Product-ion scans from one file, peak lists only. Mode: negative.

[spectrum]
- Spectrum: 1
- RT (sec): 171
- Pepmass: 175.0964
72.9917 / 100
75.0073 / 83
99.0798 / 3
118.9648 / 35
129.0905 / 17
146.9597 / 97
175.0963 / 98

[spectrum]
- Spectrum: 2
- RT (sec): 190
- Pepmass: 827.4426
220.7311 / 100
375.6116 / 95

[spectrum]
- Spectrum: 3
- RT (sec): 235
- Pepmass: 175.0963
72.9917 / 31
75.0073 / 32
118.9649 / 4
129.0908 / 5
146.9599 / 43
175.0964 / 100

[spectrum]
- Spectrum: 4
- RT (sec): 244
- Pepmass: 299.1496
56.0161 / 22
106.9932 / 22
194.9762 / 22
200.1764 / 22
211.1692 / 100
220.7875 / 34
278.1853 / 22

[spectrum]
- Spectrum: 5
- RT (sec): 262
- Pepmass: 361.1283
58.0171 / 4
73.0282 / 17
109.0645 / 21
151.0394 / 5
160.0884 / 6
161.0957 / 40
220.8000 / 8
227.1423 / 5
229.1591 / 100
245.1537 / 5
265.9125 / 5
271.1339 / 6
273.1500 / 33
288.8636 / 5

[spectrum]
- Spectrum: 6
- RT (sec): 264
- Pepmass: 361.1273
73.0280 / 19
99.0440 / 16
109.0643 / 27
151.0386 / 7
161.0958 / 44
173.0960 / 6
177.0913 / 5
199.1112 / 7
211.1498 / 4
227.1440 / 5
229.1590 / 100
273.1496 / 33
283.0976 / 6
293.3612 / 4

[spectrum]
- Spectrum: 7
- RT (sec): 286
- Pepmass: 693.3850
53.2066 / 25
59.0124 / 100
74.5243 / 24
85.6139 / 25
96.8152 / 27
220.7266 / 36
684.2615 / 32

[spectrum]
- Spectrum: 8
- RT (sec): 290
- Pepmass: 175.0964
72.9917 / 79
75.0073 / 68
118.9647 / 41
129.0906 / 14
146.9597 / 100
175.0963 / 80

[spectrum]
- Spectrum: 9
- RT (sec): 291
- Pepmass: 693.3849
57.0332 / 18
59.0125 / 100
67.0177 / 11
71.0126 / 10

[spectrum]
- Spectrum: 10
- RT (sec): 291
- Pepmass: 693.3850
57.0332 / 18
59.0125 / 100
71.0125 / 28
73.0280 / 9
85.0282 / 17
385.2375 / 37
633.3638 / 14
651.3734 / 5
693.3815 / 7

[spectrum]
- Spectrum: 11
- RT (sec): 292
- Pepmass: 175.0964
72.9917 / 84
75.0073 / 65
118.9648 / 39
129.0907 / 15
146.9598 / 100
175.0964 / 85

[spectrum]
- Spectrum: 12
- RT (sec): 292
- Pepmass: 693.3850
57.0332 / 21
59.0125 / 100
67.0176 / 10
71.0124 / 23
73.0281 / 9
83.0123 / 5
85.0281 / 16
87.0437 / 4
125.0588 / 4
143.0701 / 5
341.2478 / 4
385.2379 / 13
607.3865 / 3

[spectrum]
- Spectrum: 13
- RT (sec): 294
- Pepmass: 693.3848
57.0333 / 19
59.0125 / 100
71.0125 / 27
73.0282 / 8
85.0282 / 18
99.0076 / 4
101.0230 / 4
143.0700 / 5
385.2378 / 36
575.3214 / 5
589.3742 / 4
633.3644 / 18
651.3734 / 4
693.3828 / 6

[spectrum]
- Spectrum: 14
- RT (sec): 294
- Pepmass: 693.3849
55.0175 / 4
57.0332 / 17
59.0125 / 100
67.0175 / 12
71.0125 / 10
73.0281 / 4
85.0281 / 5
97.0644 / 3

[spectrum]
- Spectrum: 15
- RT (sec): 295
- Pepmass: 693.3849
57.0332 / 19
59.0125 / 100
71.0125 / 27
73.0281 / 8
83.0125 / 4
85.0281 / 16
101.0231 / 4
143.0701 / 5
385.2378 / 35
575.3217 / 5
589.3774 / 4
633.3640 / 17
651.3741 / 4
693.3844 / 5

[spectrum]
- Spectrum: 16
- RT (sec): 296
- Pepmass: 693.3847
57.0332 / 19
59.0125 / 100
71.0125 / 27
73.0281 / 8
83.0125 / 4
85.0281 / 18
101.0231 / 4
143.0699 / 4
385.2380 / 33
575.3220 / 4
589.3754 / 4
633.3643 / 15
651.3741 / 4
693.3854 / 5

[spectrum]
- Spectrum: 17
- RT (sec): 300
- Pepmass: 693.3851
57.0333 / 12
59.0125 / 100
67.0176 / 8
71.0125 / 18
73.0283 / 8
85.0282 / 14
87.0433 / 3
385.2375 / 8

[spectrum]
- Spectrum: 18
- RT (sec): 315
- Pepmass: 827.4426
59.0125 / 100
71.0125 / 73
73.0280 / 70
74.1090 / 17
83.0489 / 35
91.9871 / 16
115.0386 / 18
123.0799 / 21
141.0908 / 30
216.2742 / 79
223.2627 / 17
368.1635 / 19
490.9622 / 15
510.6152 / 16

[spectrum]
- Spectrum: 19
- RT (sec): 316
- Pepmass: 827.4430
59.0126 / 31
71.0125 / 14
73.0282 / 11
83.0488 / 13
115.0383 / 14
123.0800 / 43
141.0907 / 100
145.0497 / 25
169.0858 / 10
207.1383 / 55
225.1486 / 46
251.1286 / 34
269.1392 / 97
287.1484 / 98

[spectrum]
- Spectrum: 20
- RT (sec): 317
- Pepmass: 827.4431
123.0805 / 3
141.0905 / 14
145.0490 / 3
207.1384 / 13
225.1490 / 11
251.1284 / 11
269.1391 / 63
287.1497 / 100

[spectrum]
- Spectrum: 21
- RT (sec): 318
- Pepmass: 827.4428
59.0125 / 18
73.0282 / 15
83.0489 / 24
115.0384 / 15
123.0803 / 52
141.0909 / 100
145.0498 / 26
169.0855 / 19
207.1384 / 96
225.1492 / 51
251.1302 / 23
269.1394 / 95
287.1499 / 76
361.9668 / 15

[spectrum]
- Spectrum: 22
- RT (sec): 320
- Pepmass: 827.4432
71.0129 / 15
141.0915 / 32
181.0835 / 27
269.1379 / 23
275.1264 / 100
293.1260 / 31
304.2913 / 20
458.3754 / 15
715.3953 / 18

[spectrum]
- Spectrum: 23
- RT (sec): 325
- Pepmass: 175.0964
72.9917 / 100
75.0074 / 81
118.9649 / 29
129.0907 / 16
146.9600 / 73
175.0965 / 95

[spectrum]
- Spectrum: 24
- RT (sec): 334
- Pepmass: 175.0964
72.9917 / 31
75.0074 / 31
118.9649 / 4
129.0908 / 5
146.9599 / 29
175.0964 / 100

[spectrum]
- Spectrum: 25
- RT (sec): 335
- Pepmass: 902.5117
71.0124 / 20
83.0125 / 10
85.0282 / 9
86.0231 / 5
89.0226 / 19
100.0389 / 100
101.0227 / 24
112.0391 / 91
128.0336 / 28
142.0494 / 8
202.0710 / 15
233.2733 / 4
304.2950 / 6
323.2807 / 4

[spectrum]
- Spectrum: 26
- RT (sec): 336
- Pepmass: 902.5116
71.0124 / 34
86.0232 / 17
100.0391 / 100
112.0389 / 43
128.0337 / 9
296.2776 / 8
304.2694 / 14
304.3029 / 15
518.3077 / 8
587.1237 / 7
783.8424 / 8

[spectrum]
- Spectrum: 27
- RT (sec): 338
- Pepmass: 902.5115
71.0124 / 30
82.0283 / 19
89.0231 / 28
100.0391 / 80
101.0228 / 75
110.0000 / 19
112.0391 / 88
119.0335 / 20
140.0816 / 14
164.1659 / 16
202.0715 / 100
498.5206 / 18

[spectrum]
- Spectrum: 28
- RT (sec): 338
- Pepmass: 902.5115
63.0815 / 40
100.0390 / 100
112.0387 / 50
137.9660 / 44
259.8713 / 41
391.8885 / 45
398.2821 / 36
446.8899 / 45

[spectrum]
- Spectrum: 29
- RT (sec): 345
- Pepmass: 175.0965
72.9917 / 100
75.0073 / 82
118.9648 / 24
129.0906 / 18
146.9598 / 64
175.0963 / 100

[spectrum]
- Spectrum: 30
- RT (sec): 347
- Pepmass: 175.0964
72.9917 / 100
75.0073 / 79
118.9649 / 23
129.0907 / 16
146.9599 / 60
175.0964 / 97

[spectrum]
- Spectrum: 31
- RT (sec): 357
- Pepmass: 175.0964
72.9918 / 32
75.0074 / 32
118.9650 / 2
129.0907 / 5
146.9599 / 14
175.0964 / 100

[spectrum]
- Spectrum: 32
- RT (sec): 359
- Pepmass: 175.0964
72.9917 / 98
75.0074 / 81
99.0802 / 3
118.9648 / 18
129.0907 / 17
146.9599 / 52
175.0965 / 100

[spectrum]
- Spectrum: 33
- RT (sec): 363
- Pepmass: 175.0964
72.9917 / 99
75.0074 / 83
118.9649 / 16
129.0908 / 17
146.9600 / 42
175.0965 / 100

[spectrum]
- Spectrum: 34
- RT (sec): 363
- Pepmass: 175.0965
72.9917 / 100
75.0074 / 36
99.0802 / 11
118.9649 / 39
129.0908 / 13
146.9599 / 14
175.0966 / 10

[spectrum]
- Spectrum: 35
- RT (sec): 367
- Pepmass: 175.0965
72.9917 / 100
75.0074 / 83
116.9275 / 5
118.9649 / 17
129.0908 / 18
146.9600 / 43
175.0965 / 100

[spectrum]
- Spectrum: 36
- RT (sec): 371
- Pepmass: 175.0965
72.9917 / 31
75.0074 / 32
116.9270 / 2
118.9649 / 2
129.0908 / 5
146.9599 / 20
175.0964 / 100

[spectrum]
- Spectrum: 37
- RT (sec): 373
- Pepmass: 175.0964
72.9917 / 30
75.0074 / 31
116.9271 / 3
118.9649 / 2
129.0908 / 5
146.9599 / 18
175.0964 / 100

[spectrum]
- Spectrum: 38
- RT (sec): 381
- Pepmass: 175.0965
72.9917 / 32
75.0074 / 33
116.9271 / 5
118.9651 / 1
129.0907 / 5
146.9599 / 12
175.0965 / 100

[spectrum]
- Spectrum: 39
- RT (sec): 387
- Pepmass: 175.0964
72.9917 / 47
75.0074 / 44
116.9271 / 9
118.9646 / 2
129.0907 / 9
146.9598 / 10
175.0964 / 100

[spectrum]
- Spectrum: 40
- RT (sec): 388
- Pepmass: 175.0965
72.9917 / 51
75.0074 / 46
116.9271 / 11
118.9646 / 2
129.0907 / 8
146.9599 / 10
175.0963 / 100

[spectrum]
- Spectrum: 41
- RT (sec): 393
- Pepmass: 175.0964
72.9917 / 100
75.0074 / 28
99.0802 / 15
99.9243 / 6
113.0956 / 4
116.9272 / 34
118.9650 / 13
129.0907 / 9
175.0963 / 4

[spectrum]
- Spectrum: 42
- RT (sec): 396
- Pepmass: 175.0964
72.9917 / 45
75.0074 / 44
116.9271 / 13
129.0908 / 8
146.9600 / 5
175.0964 / 100

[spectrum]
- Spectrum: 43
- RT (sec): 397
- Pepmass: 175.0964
72.9917 / 100
75.0073 / 27
99.0801 / 15
99.9243 / 9
116.9271 / 44
118.9650 / 10
129.0908 / 9
175.0959 / 4

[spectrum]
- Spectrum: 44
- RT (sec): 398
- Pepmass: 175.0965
72.9917 / 50
75.0074 / 48
116.9271 / 18
129.0907 / 8
146.9599 / 5
175.0963 / 100

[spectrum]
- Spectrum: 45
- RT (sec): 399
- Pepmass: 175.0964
72.9917 / 50
75.0073 / 47
116.9271 / 16
129.0907 / 9
146.9599 / 4
175.0964 / 100

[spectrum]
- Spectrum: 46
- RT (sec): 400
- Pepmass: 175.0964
72.9917 / 100
75.0074 / 28
99.0801 / 14
99.9242 / 9
116.9271 / 46
118.9649 / 5
129.0905 / 7
175.0968 / 4

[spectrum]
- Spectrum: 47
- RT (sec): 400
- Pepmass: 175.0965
72.9917 / 44
75.0073 / 41
116.9271 / 16
129.0907 / 8
146.9597 / 3
175.0963 / 100

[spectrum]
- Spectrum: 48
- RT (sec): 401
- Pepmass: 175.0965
72.9917 / 100
75.0073 / 28
99.0801 / 16
99.9244 / 9
113.0959 / 3
116.9271 / 41
118.9647 / 5
129.0905 / 9
175.0960 / 4

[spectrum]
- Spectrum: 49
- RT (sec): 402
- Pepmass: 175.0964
72.9917 / 100
75.0074 / 70
99.0802 / 5
116.9271 / 29
129.0907 / 18
146.9603 / 3
175.0964 / 55

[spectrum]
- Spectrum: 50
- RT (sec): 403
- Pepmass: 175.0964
72.9917 / 49
75.0073 / 48
116.9271 / 15
129.0907 / 8
146.9598 / 2
175.0964 / 100

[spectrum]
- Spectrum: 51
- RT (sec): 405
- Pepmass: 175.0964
72.9918 / 51
75.0074 / 46
116.9271 / 15
129.0907 / 8
175.0964 / 100

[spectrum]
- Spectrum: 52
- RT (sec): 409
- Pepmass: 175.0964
72.9917 / 100
75.0074 / 67
99.0800 / 5
116.9271 / 31
129.0907 / 17
175.0964 / 57

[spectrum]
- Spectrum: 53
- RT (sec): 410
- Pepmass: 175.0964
72.9918 / 48
75.0074 / 43
116.9272 / 12
129.0907 / 9
175.0964 / 100

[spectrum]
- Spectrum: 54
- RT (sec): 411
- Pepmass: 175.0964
72.9917 / 49
75.0074 / 47
116.9272 / 12
129.0908 / 8
175.0964 / 100

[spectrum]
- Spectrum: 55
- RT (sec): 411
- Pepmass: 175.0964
72.9917 / 100
75.0073 / 71
99.0801 / 5
116.9271 / 21
129.0907 / 17
175.0964 / 56

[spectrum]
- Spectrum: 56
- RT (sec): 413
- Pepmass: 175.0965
72.9918 / 49
75.0074 / 47
116.9272 / 11
129.0908 / 8
175.0964 / 100

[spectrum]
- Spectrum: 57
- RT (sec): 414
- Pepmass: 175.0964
72.9917 / 100
75.0074 / 27
99.0801 / 15
99.9243 / 5
116.9272 / 29
129.0908 / 9
175.0967 / 4

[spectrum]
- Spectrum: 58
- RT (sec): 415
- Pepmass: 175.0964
72.9918 / 49
75.0074 / 45
116.9272 / 9
129.0907 / 9
175.0963 / 100

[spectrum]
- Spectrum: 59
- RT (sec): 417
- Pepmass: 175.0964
72.9917 / 100
75.0073 / 26
99.0801 / 15
99.9243 / 4
116.9271 / 23
129.0905 / 10
175.0963 / 4

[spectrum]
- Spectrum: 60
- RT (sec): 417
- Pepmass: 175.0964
72.9917 / 100
75.0073 / 68
99.0803 / 4
116.9272 / 16
129.0907 / 16
175.0964 / 57

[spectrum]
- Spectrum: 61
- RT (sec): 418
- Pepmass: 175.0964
72.9917 / 50
75.0074 / 43
116.9271 / 7
129.0907 / 8
175.0964 / 100

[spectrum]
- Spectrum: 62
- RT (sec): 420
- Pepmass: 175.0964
72.9917 / 46
75.0074 / 47
89.0228 / 2
116.9270 / 6
129.0906 / 8
175.0964 / 100

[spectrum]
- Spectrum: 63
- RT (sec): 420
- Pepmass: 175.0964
72.9917 / 100
75.0074 / 75
99.0806 / 4
116.9271 / 9
129.0907 / 18
175.0964 / 63

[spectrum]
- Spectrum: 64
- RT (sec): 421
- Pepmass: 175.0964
72.9917 / 47
75.0074 / 44
116.9275 / 5
129.0907 / 8
175.0964 / 100

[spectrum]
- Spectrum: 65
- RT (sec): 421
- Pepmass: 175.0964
72.9917 / 100
75.0073 / 76
99.0803 / 4
116.9274 / 7
129.0909 / 18
175.0965 / 60

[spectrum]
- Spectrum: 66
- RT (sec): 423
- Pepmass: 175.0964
72.9917 / 49
75.0074 / 42
89.0229 / 2
116.9271 / 4
129.0904 / 7
175.0964 / 100

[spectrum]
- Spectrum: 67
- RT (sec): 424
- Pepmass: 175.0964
54.8987 / 3
72.9917 / 100
75.0075 / 22
99.0802 / 17
129.0914 / 12
139.8967 / 3

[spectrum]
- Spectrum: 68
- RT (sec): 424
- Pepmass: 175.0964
72.9917 / 100
75.0073 / 61
129.0907 / 13
175.0962 / 47

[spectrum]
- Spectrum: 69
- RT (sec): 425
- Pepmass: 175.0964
72.9917 / 47
75.0074 / 44
116.9268 / 2
129.0906 / 8
175.0963 / 100

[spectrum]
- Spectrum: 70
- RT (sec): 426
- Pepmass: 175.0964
72.9917 / 100
75.0072 / 15
99.0797 / 12
126.8830 / 9

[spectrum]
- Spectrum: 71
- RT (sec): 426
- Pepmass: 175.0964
72.9917 / 43
75.0074 / 45
129.0906 / 7
175.0964 / 100

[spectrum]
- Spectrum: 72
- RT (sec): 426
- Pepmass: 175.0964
72.9917 / 100
75.0074 / 74
89.0226 / 3
129.0903 / 17
175.0963 / 62

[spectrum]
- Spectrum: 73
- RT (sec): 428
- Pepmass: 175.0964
72.9917 / 100
75.0074 / 83
129.0905 / 20
145.9701 / 4
156.8474 / 4
175.0968 / 55

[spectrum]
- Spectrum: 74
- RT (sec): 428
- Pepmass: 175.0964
72.9918 / 51
75.0075 / 50
129.0907 / 10
175.0963 / 100

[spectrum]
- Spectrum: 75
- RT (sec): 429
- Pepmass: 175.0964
72.9917 / 100
75.0073 / 67
129.0906 / 16
175.0962 / 44

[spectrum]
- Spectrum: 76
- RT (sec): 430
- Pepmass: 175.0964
72.9917 / 51
75.0074 / 51
129.0905 / 11
175.0964 / 100

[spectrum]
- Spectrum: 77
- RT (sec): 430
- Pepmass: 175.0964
50.2711 / 7
59.7733 / 8
64.7192 / 8
71.4702 / 7
72.9916 / 100
75.0075 / 28
99.0802 / 11
162.6678 / 8

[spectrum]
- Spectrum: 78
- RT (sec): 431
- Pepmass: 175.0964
60.8982 / 3
72.9917 / 100
75.0074 / 78
99.0798 / 3
129.0907 / 14
175.0966 / 57

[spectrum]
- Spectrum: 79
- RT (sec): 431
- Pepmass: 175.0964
72.9917 / 56
75.0073 / 46
129.0909 / 3
130.0022 / 2
175.0964 / 100

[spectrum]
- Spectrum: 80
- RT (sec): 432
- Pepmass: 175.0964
58.5153 / 5
63.5549 / 4
72.8396 / 5
72.9917 / 100
75.0073 / 27
83.5316 / 6
97.3661 / 5
99.0799 / 17

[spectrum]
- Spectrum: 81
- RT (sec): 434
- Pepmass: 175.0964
72.9917 / 100
75.0074 / 66
129.0907 / 18
175.0964 / 56

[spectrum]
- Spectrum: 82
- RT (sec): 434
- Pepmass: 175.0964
72.9917 / 50
75.0074 / 48
117.9269 / 2
129.0905 / 7
175.0964 / 100

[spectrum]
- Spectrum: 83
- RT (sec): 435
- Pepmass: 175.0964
72.9917 / 100
75.0072 / 32
99.0799 / 9
146.0084 / 8

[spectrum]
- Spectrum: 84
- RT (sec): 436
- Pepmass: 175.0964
72.9917 / 100
75.0073 / 63
100.9248 / 3
113.0956 / 3
129.0905 / 18
175.0967 / 53

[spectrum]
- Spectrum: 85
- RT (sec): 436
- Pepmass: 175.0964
72.9917 / 44
75.0073 / 42
76.1109 / 1
100.9245 / 2
111.9199 / 2
129.0905 / 6
175.0964 / 100

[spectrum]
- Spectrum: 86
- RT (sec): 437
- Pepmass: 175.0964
72.9917 / 100
75.0073 / 27
90.3413 / 6
94.2178 / 6
99.0802 / 11
114.2592 / 5
129.6881 / 5

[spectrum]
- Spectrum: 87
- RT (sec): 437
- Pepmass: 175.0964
72.9917 / 100
75.0074 / 71
99.0800 / 3
129.0908 / 17
175.0963 / 55

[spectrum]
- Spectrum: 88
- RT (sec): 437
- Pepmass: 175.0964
72.9917 / 47
75.0073 / 47
79.9209 / 2
100.9246 / 3
117.9276 / 2
129.0906 / 10
175.0964 / 100

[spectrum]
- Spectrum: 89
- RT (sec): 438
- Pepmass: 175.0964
72.9917 / 45
75.0073 / 44
100.9243 / 2
117.9271 / 1
129.0909 / 7
175.0965 / 100

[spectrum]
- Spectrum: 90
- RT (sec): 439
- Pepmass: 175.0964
72.9917 / 100
75.0074 / 68
99.0802 / 4
129.0908 / 17
153.8338 / 4
175.0965 / 68

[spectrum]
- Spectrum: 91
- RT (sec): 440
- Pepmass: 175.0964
72.9917 / 100
75.0073 / 27
99.0801 / 14
129.0906 / 5
